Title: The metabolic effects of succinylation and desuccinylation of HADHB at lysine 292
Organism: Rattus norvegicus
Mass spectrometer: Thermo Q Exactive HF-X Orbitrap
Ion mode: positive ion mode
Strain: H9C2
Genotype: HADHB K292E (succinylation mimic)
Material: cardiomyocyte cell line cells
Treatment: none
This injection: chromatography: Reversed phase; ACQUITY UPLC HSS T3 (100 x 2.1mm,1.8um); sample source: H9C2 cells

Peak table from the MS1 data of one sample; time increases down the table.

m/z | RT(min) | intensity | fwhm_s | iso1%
610.1862 | 4.10 | 1.8e6 | 28 | -
287.1136 | 4.10 | 1.2e6 | 5 | -
468.1456 | 4.10 | 9.1e5 | 4 | -
934.8778 | 4.10 | 7.7e5 | 7 | -
98.9808 | 4.10 | 6.1e5 | 3 | -
302.9878 | 4.11 | 6.5e6 | 6 | 16
234.9991 | 4.11 | 4.9e6 | 6 | -
177.0118 | 4.11 | 1.9e6 | 5 | -
201.0056 | 4.11 | 1.9e6 | 5 | -
256.1344 | 4.11 | 1.9e6 | 5 | -
208.9919 | 4.11 | 1.7e6 | 9 | -
209.9921 | 4.11 | 1.2e6 | 5 | -
714.7215 | 4.11 | 1.1e6 | 6 | -
486.9514 | 4.11 | 9.2e5 | 15 | -
548.5444 | 4.12 | 8.4e6 | 5 | 34
835.3042 | 4.12 | 3.2e6 | 7 | -
191.0551 | 4.12 | 1.8e6 | 5 | -
83.0667 | 4.12 | 1.3e6 | 30 | -
96.9224 | 4.12 | 1.1e6 | 101 | -
193.9731 | 4.12 | 8.9e5 | 4 | -
548.2957 | 4.13 | 7.8e6 | 5 | 74
149.0450 | 4.13 | 5.6e6 | 6 | -
167.0553 | 4.13 | 2.8e6 | 5 | -
881.4848 | 4.13 | 2.3e6 | 6 | -
192.0510 | 4.13 | 2.2e6 | 4 | -
242.0578 | 4.13 | 1.8e6 | 5 | -
730.7274 | 4.13 | 1.4e6 | 5 | 122
684.1981 | 4.13 | 8.4e5 | 5 | -
111.0158 | 4.13 | 5.9e5 | 6 | -
197.1178 | 4.15 | 5.9e6 | 6 | -
179.1066 | 4.15 | 1.6e6 | 10 | -
83.0500 | 4.15 | 7.7e5 | 8 | -
333.1465 | 4.16 | 6.7e6 | 5 | 11
111.5413 | 4.16 | 8.5e5 | 49 | -
313.1616 | 4.17 | 2.7e6 | 7 | -
178.1028 | 4.17 | 1.7e6 | 4 | -
255.1589 | 4.17 | 1.0e6 | 22 | -
282.1521 | 4.17 | 9.1e5 | 4 | -
352.3070 | 4.17 | 7.2e5 | 10 | -
239.1272 | 4.17 | 6.8e5 | 10 | -
562.8007 | 4.18 | 2.2e6 | 6 | -
352.2112 | 4.18 | 1.9e6 | 10 | -
118.0472 | 4.18 | 1.7e6 | 72 | -
262.2370 | 4.18 | 1.4e6 | 5 | -
274.1648 | 4.18 | 1.2e6 | 9 | -
410.1412 | 4.18 | 1.2e6 | 4 | -
338.3417 | 4.18 | 7.5e5 | 20 | -
264.0470 | 4.20 | 3.1e6 | 6 | -
110.0651 | 4.20 | 2.4e6 | 6 | -
266.0479 | 4.20 | 2.0e6 | 6 | -
562.5498 | 4.20 | 1.4e6 | 7 | 89
172.0396 | 4.20 | 1.3e6 | 5 | -
128.0756 | 4.20 | 1.1e6 | 6 | -
103.0588 | 4.20 | 7.2e5 | 27 | -
123.0497 | 4.20 | 6.1e5 | 10 | -
488.1530 | 4.21 | 3.3e6 | 4 | -
234.2067 | 4.21 | 2.9e6 | 7 | -
933.3451 | 4.21 | 2.5e6 | 4 | -
363.2279 | 4.21 | 2.4e6 | 7 | -
889.8993 | 4.21 | 1.8e6 | 4 | 95
248.0762 | 4.21 | 1.7e6 | 7 | -
166.0322 | 4.21 | 1.0e6 | 4 | -
146.0603 | 4.21 | 8.2e5 | 4 | -
273.1685 | 4.21 | 8.0e5 | 7 | -
172.9564 | 4.21 | 6.0e5 | 10 | -
456.1275 | 4.22 | 2.0e6 | 7 | -
216.1957 | 4.22 | 1.5e6 | 5 | -
201.0888 | 4.22 | 1.0e6 | 12 | -
89.0601 | 4.23 | 2.8e6 | 28 | -
192.1025 | 4.23 | 2.8e6 | 5 | -
881.8869 | 4.23 | 2.4e6 | 6 | -
186.1180 | 4.23 | 1.7e6 | 18 | -
142.0698 | 4.25 | 6.9e5 | 4 | -
177.1119 | 4.26 | 1.5e6 | 5 | -
199.0949 | 4.26 | 9.0e5 | 8 | -
318.1708 | 4.26 | 8.4e5 | 6 | -
290.1428 | 4.27 | 3.0e6 | 5 | -
238.0892 | 4.27 | 2.3e6 | 5 | -
278.9890 | 4.27 | 2.1e6 | 5 | -
329.1566 | 4.27 | 7.3e5 | 14 | -
213.9826 | 4.27 | 6.9e5 | 9 | -
83.0862 | 4.27 | 6.0e5 | 7 | -
304.1575 | 4.28 | 2.3e6 | 5 | -
119.0494 | 4.28 | 1.3e6 | 5 | -
991.5540 | 4.28 | 1.2e6 | 5 | -
183.1382 | 4.28 | 9.5e5 | 26 | -
557.9865 | 4.30 | 1.2e6 | 8 | 74
684.1980 | 4.30 | 7.3e5 | 13 | -
153.0406 | 4.30 | 6.3e5 | 27 | -
835.1988 | 4.31 | 4.2e6 | 6 | -
218.9846 | 4.31 | 8.5e5 | 22 | -
225.1484 | 4.31 | 5.9e5 | 12 | -
305.2220 | 4.32 | 2.0e6 | 7 | -
225.0423 | 4.32 | 1.8e6 | 5 | -
85.0652 | 4.32 | 6.4e5 | 9 | -
793.5430 | 4.33 | 1.9e6 | 9 | -
792.8235 | 4.33 | 9.0e5 | 4 | -
182.0317 | 4.33 | 8.5e5 | 16 | -
150.0911 | 4.35 | 2.4e6 | 5 | -
213.1484 | 4.35 | 7.7e5 | 14 | -
209.0381 | 4.36 | 1.6e6 | 5 | -
565.2376 | 4.36 | 1.5e6 | 5 | -
229.1433 | 4.36 | 7.5e5 | 17 | -
251.0472 | 4.36 | 7.4e5 | 20 | -
284.9729 | 4.36 | 6.0e5 | 11 | -
881.7731 | 4.37 | 3.9e6 | 7 | -
448.2111 | 4.37 | 1.6e6 | 8 | -
637.3637 | 4.37 | 1.4e6 | 5 | 83
246.1704 | 4.37 | 6.5e5 | 5 | -
98.0606 | 4.37 | 5.9e5 | 18 | -
198.1482 | 4.38 | 4.8e6 | 4 | -
524.1757 | 4.38 | 2.0e6 | 3 | -
793.7507 | 4.38 | 1.7e6 | 10 | -
170.1541 | 4.38 | 1.5e6 | 5 | -
262.1644 | 4.38 | 1.2e6 | 11 | -
337.1241 | 4.38 | 1.0e6 | 3 | -
238.1416 | 4.38 | 1.0e6 | 4 | -
348.0696 | 4.38 | 7.3e5 | 71 | -
267.1204 | 4.38 | 7.2e5 | 8 | -
466.1674 | 4.38 | 5.8e5 | 3 | -
216.1597 | 4.40 | 5.6e6 | 5 | -
177.1272 | 4.40 | 8.1e5 | 9 | -
89.0795 | 4.40 | 6.7e5 | 9 | -
102.0666 | 4.40 | 6.6e5 | 13 | -
213.9826 | 4.40 | 6.6e5 | 9 | -
95.0497 | 4.40 | 6.0e5 | 8 | -
218.1211 | 4.41 | 1.9e6 | 4 | -
307.5103 | 4.41 | 7.4e5 | 10 | -
209.1176 | 4.41 | 7.0e5 | 9 | -
115.9645 | 4.41 | 6.9e5 | 18 | -
95.0688 | 4.41 | 6.6e5 | 13 | -
157.1223 | 4.41 | 6.0e5 | 15 | -
172.9564 | 4.41 | 6.0e5 | 8 | -
186.1493 | 4.41 | 5.9e5 | 14 | -
199.0949 | 4.42 | 6.2e5 | 5 | -
152.9948 | 4.42 | 6.2e5 | 12 | -
166.1064 | 4.43 | 1.4e6 | 5 | -
353.1881 | 4.43 | 7.1e5 | 3 | -
589.2998 | 4.45 | 1.8e6 | 3 | -
260.1642 | 4.45 | 1.5e6 | 7 | -
358.1418 | 4.45 | 1.2e6 | 7 | -
242.1749 | 4.45 | 1.1e6 | 8 | -
612.1815 | 4.45 | 9.1e5 | 54 | -
147.0308 | 4.45 | 8.3e5 | 22 | -
188.1280 | 4.45 | 7.8e5 | 5 | -
197.1535 | 4.45 | 6.4e5 | 6 | -
138.0549 | 4.45 | 6.3e5 | 11 | -
106.0656 | 4.45 | 6.3e5 | 6 | -
198.0046 | 4.46 | 2.4e6 | 7 | -
266.1413 | 4.46 | 1.3e6 | 4 | -
155.0467 | 4.46 | 1.2e6 | 3 | -
419.3160 | 4.46 | 7.5e5 | 23 | -
149.0962 | 4.46 | 7.3e5 | 42 | -
85.0652 | 4.46 | 6.8e5 | 6 | -
83.0666 | 4.47 | 1.1e6 | 20 | -
267.1579 | 4.48 | 8.1e5 | 9 | -
209.1533 | 4.48 | 6.9e5 | 8 | -
202.1806 | 4.50 | 2.3e6 | 5 | -
163.0751 | 4.50 | 2.0e6 | 6 | -
210.0213 | 4.51 | 1.1e6 | 3 | -
190.1595 | 4.52 | 4.2e6 | 8 | 16
131.0856 | 4.52 | 1.7e6 | 8 | -
526.2231 | 4.52 | 1.6e6 | 5 | -
115.0948 | 4.52 | 8.4e5 | 46 | -
173.1329 | 4.53 | 4.7e6 | 8 | 17
933.4088 | 4.53 | 3.4e6 | 5 | -
291.2362 | 4.53 | 2.6e6 | 5 | -
187.0647 | 4.53 | 1.7e6 | 9 | -
520.1270 | 4.53 | 1.1e6 | 4 | -
130.1226 | 4.53 | 1.1e6 | 5 | -
881.5506 | 4.55 | 5.0e6 | 16 | -
793.4978 | 4.55 | 2.2e6 | 6 | -
755.6609 | 4.55 | 1.5e6 | 5 | -
157.0250 | 4.56 | 5.6e6 | 5 | -
144.1381 | 4.56 | 5.6e6 | 5 | -
556.1454 | 4.56 | 1.8e6 | 4 | -
239.1264 | 4.56 | 1.1e6 | 12 | -
117.0703 | 4.56 | 9.2e5 | 6 | -
165.0113 | 4.57 | 1.8e6 | 4 | -
149.0364 | 4.57 | 1.3e6 | 4 | -
177.5390 | 4.57 | 9.8e5 | 3 | -
171.1495 | 4.58 | 4.2e6 | 9 | -
172.1696 | 4.58 | 1.4e6 | 9 | -
793.7456 | 4.58 | 1.3e6 | 10 | -
225.0422 | 4.58 | 1.2e6 | 4 | -
111.5413 | 4.58 | 1.1e6 | 102 | -
115.9646 | 4.58 | 7.0e5 | 5 | -
98.0607 | 4.58 | 6.0e5 | 4 | -
215.1264 | 4.60 | 8.7e5 | 8 | -
182.0319 | 4.60 | 8.3e5 | 29 | -
95.0497 | 4.61 | 1.6e6 | 7 | -
267.1227 | 4.61 | 8.8e5 | 4 | -
243.1570 | 4.61 | 8.3e5 | 4 | -
183.0100 | 4.61 | 6.0e5 | 6 | -
233.1159 | 4.62 | 1.1e6 | 21 | -
228.1591 | 4.62 | 9.6e5 | 4 | -
318.3001 | 4.62 | 9.1e5 | 9 | -
556.2303 | 4.63 | 3.1e6 | 4 | -
722.8858 | 4.63 | 3.1e6 | 5 | 69
367.2369 | 4.63 | 1.5e6 | 6 | -
